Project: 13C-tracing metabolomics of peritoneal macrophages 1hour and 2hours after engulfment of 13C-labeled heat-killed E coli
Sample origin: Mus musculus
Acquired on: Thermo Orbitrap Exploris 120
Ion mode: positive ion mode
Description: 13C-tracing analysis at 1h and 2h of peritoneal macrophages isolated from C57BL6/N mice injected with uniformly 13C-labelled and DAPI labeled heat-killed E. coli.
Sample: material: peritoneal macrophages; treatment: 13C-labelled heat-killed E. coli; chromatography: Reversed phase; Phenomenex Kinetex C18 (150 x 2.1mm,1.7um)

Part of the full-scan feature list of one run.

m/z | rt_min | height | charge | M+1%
202.078 | 4.56 | 8.4e5 | - | -
186.956 | 4.56 | 8.2e5 | - | -
70.013 | 4.56 | 2.4e5 | - | -
102.034 | 4.57 | 7.0e5 | - | -
112.018 | 4.57 | 5.9e5 | - | -
176.972 | 4.59 | 6.0e5 | - | -
68.994 | 4.59 | 2.0e5 | - | -
101.012 | 4.60 | 4.7e4 | - | -
186.956 | 4.60 | 9.4e5 | - | -
102.034 | 4.61 | 6.6e5 | - | -
97.515 | 4.61 | 5.4e5 | - | -
159.969 | 4.61 | 5.8e5 | - | -
181.996 | 4.64 | 8.6e4 | - | -
149.956 | 4.64 | 6.3e4 | - | -
112.520 | 4.64 | 5.7e4 | - | -
176.972 | 4.65 | 7.0e5 | - | -
485.812 | 4.65 | 2.2e5 | 1 | 20
467.801 | 4.65 | 2.0e5 | - | -
182.962 | 4.65 | 2.0e5 | - | -
224.989 | 4.65 | 1.3e5 | - | -
317.900 | 4.65 | 1.1e5 | - | -
508.828 | 4.65 | 7.3e4 | - | -
299.889 | 4.65 | 6.5e4 | - | -
148.977 | 4.65 | 2.8e5 | - | -
202.078 | 4.66 | 8.0e5 | - | -
99.531 | 4.66 | 3.2e5 | - | -
97.515 | 4.68 | 4.4e5 | - | -
81.521 | 4.69 | 9.3e5 | - | -
176.972 | 4.69 | 5.6e5 | - | -
101.012 | 4.69 | 5.1e4 | - | -
159.969 | 4.70 | 5.5e5 | - | -
97.515 | 4.71 | 4.3e5 | - | -
158.964 | 4.71 | 5.3e4 | - | -
202.078 | 4.72 | 7.5e5 | - | -
81.521 | 4.72 | 9.5e5 | - | -
68.994 | 4.72 | 1.6e5 | - | -
102.034 | 4.74 | 5.2e5 | - | -
99.531 | 4.74 | 2.8e5 | - | -
102.034 | 4.75 | 5.5e5 | - | -
202.078 | 4.77 | 7.4e5 | - | -
97.515 | 4.78 | 3.9e5 | - | -
112.018 | 4.78 | 4.2e5 | - | -
181.996 | 4.79 | 6.5e4 | - | -
81.521 | 4.80 | 8.8e5 | - | -
148.977 | 4.81 | 2.3e5 | - | -
186.956 | 4.82 | 7.3e5 | - | -
97.515 | 4.82 | 3.7e5 | 1 | 5
111.020 | 4.83 | 9.2e5 | - | -
176.972 | 4.83 | 5.2e5 | - | -
131.974 | 4.83 | 2.4e5 | - | -
112.018 | 4.85 | 3.6e5 | - | -
99.531 | 4.85 | 3.1e5 | - | -
121.065 | 4.85 | 1.4e5 | - | -
158.963 | 4.88 | 4.5e4 | - | -
79.018 | 4.89 | 5.1e5 | - | -
81.521 | 4.91 | 9.1e5 | - | -
100.510 | 4.91 | 5.2e5 | - | -
202.078 | 4.92 | 7.5e5 | - | -
159.969 | 4.92 | 4.5e5 | - | -
176.972 | 4.95 | 5.0e5 | - | -
97.515 | 4.95 | 3.2e5 | - | -
99.531 | 4.95 | 2.9e5 | - | -
111.020 | 4.96 | 7.9e5 | - | -
113.964 | 4.96 | 7.8e5 | - | -
81.521 | 4.96 | 8.9e5 | - | -
113.964 | 4.97 | 7.6e5 | - | -
113.964 | 4.99 | 7.5e5 | - | -
